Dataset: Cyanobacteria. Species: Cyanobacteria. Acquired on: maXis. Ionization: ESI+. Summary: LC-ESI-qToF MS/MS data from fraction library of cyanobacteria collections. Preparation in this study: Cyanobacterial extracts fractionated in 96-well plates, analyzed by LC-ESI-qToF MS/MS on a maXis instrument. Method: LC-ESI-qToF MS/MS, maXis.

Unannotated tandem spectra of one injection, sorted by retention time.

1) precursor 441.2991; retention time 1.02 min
97.0020 8
132.1446 7
286.3040 6
291.2351 8
303.8372 6
305.0840 6
315.1591 8
371.6915 8
406.2180 7
432.8419 6
438.2389 15
438.7667 6
439.7428 6
441.2973 100

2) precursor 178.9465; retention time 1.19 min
98.9917 14
99.9903 12
101.0037 100
107.0005 14
116.0004 10
120.9239 10
134.9532 27
137.0019 12
146.0093 11
147.0061 23
159.9672 11
160.9898 11
162.9700 15
176.9929 12

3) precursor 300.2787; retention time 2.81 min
98.1105 4
135.1191 4
140.1413 12
141.0901 3
153.9744 4
155.9714 4
162.9714 12
166.8016 4
222.0168 5
240.9873 8
257.2476 8
263.7257 6
275.1923 4
300.2787 100

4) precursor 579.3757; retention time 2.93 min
100.1127 10
128.0704 7
178.0323 4
207.1093 6
208.1006 18
209.0995 6
226.0874 4
226.1279 4
269.0658 4
355.2575 10
356.9155 4
428.3103 4
558.7781 4
579.3763 100

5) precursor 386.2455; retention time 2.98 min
120.0781 11
123.0828 11
138.0905 17
142.0682 14
185.1721 23
188.0529 20
205.0818 21
213.1638 23
245.1877 11
278.9659 12
355.2413 12
370.2378 27
370.7354 17
386.2448 100

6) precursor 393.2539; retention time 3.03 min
100.1117 26
154.1248 17
170.1172 18
186.1525 15
188.0540 38
189.0555 13
199.1809 21
205.0831 12
333.1609 11
362.2317 11
377.2343 27
389.7159 11
391.2205 16
393.2528 100

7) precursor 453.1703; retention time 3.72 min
150.9688 73
173.0225 68
185.1338 88
257.1113 68
273.1107 73
303.9753 68
325.9025 70
339.1562 73
355.9409 80
371.1919 67
394.8562 83
425.7193 82
428.8542 100
451.2279 75

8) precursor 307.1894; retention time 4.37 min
109.1008 3
156.9846 3
204.9968 3
205.1061 3
214.9838 3
246.1482 3
259.0275 5
263.8966 3
275.1612 9
276.1728 3
295.1499 2
305.1559 13
305.2080 4
307.1888 100

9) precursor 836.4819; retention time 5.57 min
175.1075 6
179.1309 6
333.9462 6
370.1828 6
443.2256 6
511.2487 6
513.5602 6
636.3688 7
702.8579 11
722.4097 8
771.9592 8
800.4415 7
805.3591 7
836.4763 100

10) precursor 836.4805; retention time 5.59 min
158.9658 5
216.1000 5
226.9440 5
268.9547 5
283.9004 5
470.2489 7
498.8855 5
512.2531 6
570.3021 6
581.7231 5
636.3206 5
672.9736 6
757.2040 6
836.4770 100

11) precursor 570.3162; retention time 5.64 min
120.0443 3
247.1092 3
250.1451 4
324.8221 2
370.1735 12
371.1781 2
383.1169 3
438.2376 2
443.2446 3
456.2468 5
457.2513 3
520.5023 2
555.2506 2
570.3150 100

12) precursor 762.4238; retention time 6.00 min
225.0693 19
239.0837 16
240.0881 14
297.0959 20
307.1835 18
422.8543 12
430.2400 13
497.3238 13
515.3257 13
533.3373 23
569.3683 14
615.3670 36
616.3748 22
762.4208 100

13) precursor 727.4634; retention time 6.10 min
111.0364 8
130.0318 7
158.9707 10
293.2245 10
313.2964 7
325.0619 7
407.8740 8
530.7957 9
550.0050 8
621.2701 7
660.8229 8
667.3315 8
707.3754 8
727.4599 100

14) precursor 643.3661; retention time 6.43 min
169.0507 8
172.8813 7
226.9488 12
246.1330 10
265.1823 8
313.2688 11
497.3106 11
580.1938 9
596.7928 7
639.4160 11
640.4115 19
641.3289 11
641.4162 9
643.3643 100

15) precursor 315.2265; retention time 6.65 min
218.0529 10
232.9334 10
241.2083 8
270.9133 7
291.1187 12
313.1451 9
313.1738 9
313.2104 16
313.2700 5
315.2250 100

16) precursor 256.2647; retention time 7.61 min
52.0609 2
102.0891 2
109.0988 2
125.0958 2
181.0887 2
181.1556 2
189.1634 2
202.1289 3
211.1231 2
219.1389 2
229.8558 2
239.1577 2
242.0624 2
256.2636 100

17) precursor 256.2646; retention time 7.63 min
103.0807 4
123.1159 4
165.1606 9
172.1754 4
185.9255 4
190.1750 4
208.2326 6
214.9548 4
234.1363 4
236.9801 4
239.1605 7
246.2296 5
250.9555 4
256.2635 100

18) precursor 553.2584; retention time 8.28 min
135.0268 8
203.1349 7
235.0998 8
243.9335 7
358.0510 8
418.8651 7
419.1829 9
475.2566 10
524.9028 8
549.9550 9
550.3611 9
551.1271 8
551.3591 23
553.2551 100

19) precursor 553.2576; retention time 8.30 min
126.0749 6
212.9024 6
219.0976 5
222.1722 6
226.9651 6
281.9354 5
283.3306 6
289.8604 5
379.8309 6
405.1657 6
420.1771 6
527.9936 6
551.3542 27
553.2552 100

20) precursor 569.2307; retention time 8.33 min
122.0622 7
150.0578 5
158.9643 5
226.9488 13
227.9553 6
321.8509 5
346.7927 5
351.3068 5
430.9229 5
483.1671 6
504.8864 5
562.3679 7
567.2520 5
569.2279 100

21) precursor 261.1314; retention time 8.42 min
113.1350 6
147.1175 5
201.0774 5
209.0804 5
218.1439 5
259.0774 10
259.1624 5
259.2131 8
259.2763 6
261.1311 100

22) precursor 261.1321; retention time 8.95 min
45.0467 5
92.0256 9
129.9275 7
139.0760 6
177.8014 5
180.9708 5
187.0561 7
204.1856 7
258.2818 7
259.0595 6
259.0819 14
259.1269 6
259.2816 5
261.1310 100

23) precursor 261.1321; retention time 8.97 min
132.0641 5
144.0104 5
170.0118 4
199.1377 4
204.9740 4
208.1261 5
211.1635 5
216.9991 5
241.0013 4
258.2733 4
259.0857 4
259.1098 10
259.2853 15
261.1317 100

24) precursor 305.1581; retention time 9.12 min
149.0235 8
169.0969 6
303.0700 5
303.1128 4
303.1381 6
305.1569 100

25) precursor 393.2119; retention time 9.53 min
158.9653 7
208.0940 8
327.9346 8
370.2404 11
393.2089 100

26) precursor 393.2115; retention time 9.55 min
133.0815 8
184.8899 14
226.9498 8
296.1900 11
353.2960 5
391.2829 8
393.2096 100

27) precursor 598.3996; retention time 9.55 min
188.1025 9
199.0645 13
200.0992 10
226.9528 11
292.7440 9
344.8016 9
460.9465 10
463.0769 9
563.3738 11
595.3786 33
595.8580 10
595.9242 9
596.3804 37
598.3932 100

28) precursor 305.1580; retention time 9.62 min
146.0383 6
162.9072 6
216.8939 5
218.8946 5
228.1572 4
235.2279 5
287.1056 4
291.0954 9
303.1082 10
303.1395 6
303.1624 6
305.1576 100

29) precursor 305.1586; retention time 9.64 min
124.1227 6
171.0803 7
171.1194 5
194.0536 5
227.0403 6
238.9082 5
277.0478 8
284.8237 4
302.1254 7
303.1034 21
303.1482 12
303.1918 5
305.1573 100

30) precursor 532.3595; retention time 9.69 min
144.0796 12
147.0789 11
226.9532 11
315.1027 11
349.1802 10
465.2271 12
496.3246 11
521.8680 16
522.3238 13
522.3784 11
529.3187 32
529.8127 15
530.3789 24
532.3605 100

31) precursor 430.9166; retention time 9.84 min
133.0861 7
158.9633 6
226.8988 6
226.9510 100
227.9534 12
232.1362 8
272.2054 6
311.3001 8
318.8586 6
388.2236 6
388.7414 6
415.2500 12
416.2407 7
429.3117 14

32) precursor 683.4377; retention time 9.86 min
163.0392 14
173.9160 9
200.1051 10
227.9496 9
239.1818 10
339.3651 10
360.0379 10
457.4243 10
594.9845 9
613.3425 9
649.3669 9
651.3769 10
680.4744 9
683.4327 100

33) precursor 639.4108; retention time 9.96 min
173.0721 9
252.8789 9
269.9576 9
283.2561 8
301.1747 9
312.2898 11
362.9230 11
371.1571 10
498.8943 9
514.9405 11
528.7756 12
569.3071 17
637.3847 14
639.4088 100

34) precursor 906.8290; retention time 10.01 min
158.9641 15
226.9530 100
430.9112 18
434.4483 10
474.2578 9
498.9083 15
522.5934 12
566.8846 9
634.8810 13
771.4875 11
874.2908 11
903.5603 17
904.5078 11
904.5723 16

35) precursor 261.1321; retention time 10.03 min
131.0825 5
167.0123 5
191.9023 6
202.8680 6
218.1500 5
232.8708 5
248.8221 6
259.0750 8
259.1477 5
259.2838 11
261.1302 100

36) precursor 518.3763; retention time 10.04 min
129.9887 24
226.9565 25
243.9424 23
305.1213 45
361.1927 37
379.9278 31
451.3753 100
452.3803 70
471.9293 23
473.3201 62
476.3367 24
495.1805 25
515.3225 27
518.3723 37

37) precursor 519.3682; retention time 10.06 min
305.1350 23
310.3056 27
332.0968 22
414.4440 21
443.9457 21
450.2456 29
451.3756 100
474.3360 24
516.3956 21
517.3341 31
517.3688 33
517.4543 21
517.4778 25
517.7397 20

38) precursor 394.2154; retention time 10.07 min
116.9711 61
126.0010 48
149.0262 53
226.9439 52
256.9622 43
279.1715 57
351.8855 45
392.1940 41
394.2144 100

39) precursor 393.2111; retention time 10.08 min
149.0238 15
167.0314 8
179.0559 6
275.2676 7
280.3163 8
292.0495 6
305.1591 6
325.0508 7
346.1665 7
391.1794 5
393.2085 100

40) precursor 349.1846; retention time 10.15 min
98.0984 7
250.8696 9
281.9047 8
347.1706 7
347.2063 11
347.2559 12
349.1809 100

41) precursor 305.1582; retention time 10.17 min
140.1767 4
149.0229 6
160.0820 3
179.1202 5
215.0424 3
238.9081 5
259.1943 3
284.8169 4
297.1093 3
303.1036 13
303.1350 8
303.1672 3
305.1568 100

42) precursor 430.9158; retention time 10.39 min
158.9645 18
192.9348 8
226.9519 100
252.8756 8
313.2930 8
327.1754 7
362.9325 15
380.3235 7
427.1904 7
428.2365 9
429.2449 7
429.2857 11
429.3198 25
429.3734 7

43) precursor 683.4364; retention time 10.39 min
69.0804 8
107.9645 6
158.9633 8
221.1468 8
226.9539 7
257.0580 6
297.2702 6
355.1938 6
367.2831 6
443.8537 6
600.3072 6
602.2740 6
680.4756 9
683.4329 100

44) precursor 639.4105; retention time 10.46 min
156.0928 6
158.9620 7
214.1525 6
230.1117 6
283.2834 6
362.9244 6
363.9335 9
431.9197 7
569.3150 8
615.4045 5
636.3914 6
636.4768 7
637.3707 8
639.4058 100

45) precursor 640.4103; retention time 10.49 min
92.0541 64
142.0607 61
169.0838 56
222.1539 66
242.9234 53
265.9535 55
283.2631 94
390.8749 58
449.4136 54
497.3344 64
571.3139 56
637.3510 56
637.4785 74
640.4114 100

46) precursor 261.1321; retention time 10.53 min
173.1138 4
175.0939 4
180.8421 4
188.0534 4
206.8645 4
209.9677 5
250.7469 5
258.2686 5
259.1136 11
259.1522 4
259.2900 7
261.1307 100

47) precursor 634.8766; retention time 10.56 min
121.0663 11
127.0378 9
158.9665 26
226.8604 9
226.9527 39
294.8666 11
362.9273 100
364.9430 9
378.4323 11
430.9151 32
432.9116 12
534.5956 9
565.9621 9
617.4345 13

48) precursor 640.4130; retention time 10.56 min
122.0956 53
209.1182 35
226.9506 38
245.1067 28
283.2628 30
309.8261 29
315.1784 28
317.7231 41
338.3506 31
435.1091 29
570.3195 48
600.1716 28
638.5091 30
640.4066 100

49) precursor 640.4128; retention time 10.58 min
175.0973 15
226.9638 18
283.1773 18
367.1126 15
369.0906 16
371.1429 16
422.2901 15
438.1703 16
441.2985 15
505.8594 16
569.3206 25
637.3905 15
638.3980 17
640.4138 100

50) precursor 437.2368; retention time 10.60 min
101.9542 7
184.8848 6
197.0817 6
202.0837 8
232.9804 7
286.3236 6
320.8693 10
321.8658 6
322.8771 6
327.1973 6
370.4064 7
395.2875 8
434.2906 7
437.2348 100

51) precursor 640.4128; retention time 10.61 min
108.0812 21
199.0172 22
215.1095 22
226.9546 30
232.9804 18
241.1066 20
244.1260 22
259.1526 20
325.0695 22
336.9258 34
401.9353 41
441.2927 19
449.1911 18
640.4114 100

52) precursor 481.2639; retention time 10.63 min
158.1588 7
244.8821 7
298.3178 6
321.0342 6
373.7038 6
398.8804 6
441.2968 88
442.3007 31
443.2968 6
446.2845 7
450.7402 7
479.1782 6
479.2795 11
481.2621 100

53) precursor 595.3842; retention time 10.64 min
138.0311 11
174.0764 11
226.9483 14
252.8759 14
281.0437 10
298.3144 11
306.1548 11
306.8900 13
362.9279 20
457.3731 11
524.8152 13
525.2838 27
593.3428 14
595.3782 100

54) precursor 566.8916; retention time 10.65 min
144.0798 13
158.9638 28
195.7878 13
226.9514 100
239.9587 13
362.9248 55
363.9276 11
430.9215 35
431.9155 11
432.9122 16
522.5485 12
524.5477 11
537.3287 11
565.3746 17

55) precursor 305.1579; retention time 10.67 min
165.0200 3
212.9578 4
226.9563 4
236.8853 3
246.8860 3
256.9180 3
302.1185 3
302.2811 3
303.1006 11
303.1401 12
303.1953 3
305.1585 100

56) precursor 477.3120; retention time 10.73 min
135.0057 56
189.0866 48
228.2324 52
266.2783 51
270.2774 56
284.2834 100
326.3515 50
359.8753 50
442.2659 60
446.7810 46
459.2845 78
475.3165 51
475.3987 50
477.3173 100

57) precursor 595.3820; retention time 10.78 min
173.0796 15
176.1119 9
183.0946 10
226.9499 16
231.1156 10
321.8616 9
362.9367 9
456.8459 18
525.2847 27
526.2984 14
529.8054 10
569.8927 9
593.3560 11
595.3787 100

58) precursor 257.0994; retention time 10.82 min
106.8547 6
134.0914 7
158.0961 7
182.9977 6
187.0504 8
187.0722 7
189.2234 8
190.8999 6
195.1276 7
213.1404 9
215.1179 6
231.2304 9
255.1786 6
257.0996 100

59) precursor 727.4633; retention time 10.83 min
217.1133 6
226.9519 15
230.1543 8
270.8837 8
285.8417 6
295.1292 8
349.8387 7
376.2548 6
423.9875 7
510.7890 7
592.8240 10
616.1263 7
723.4282 7
727.4609 100

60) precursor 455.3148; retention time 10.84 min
173.8293 4
184.8862 4
205.1076 3
226.2455 3
232.7307 5
254.2902 6
283.3334 4
316.1737 4
317.0662 4
329.1646 5
452.2110 4
453.2867 5
453.7807 6
455.3118 100
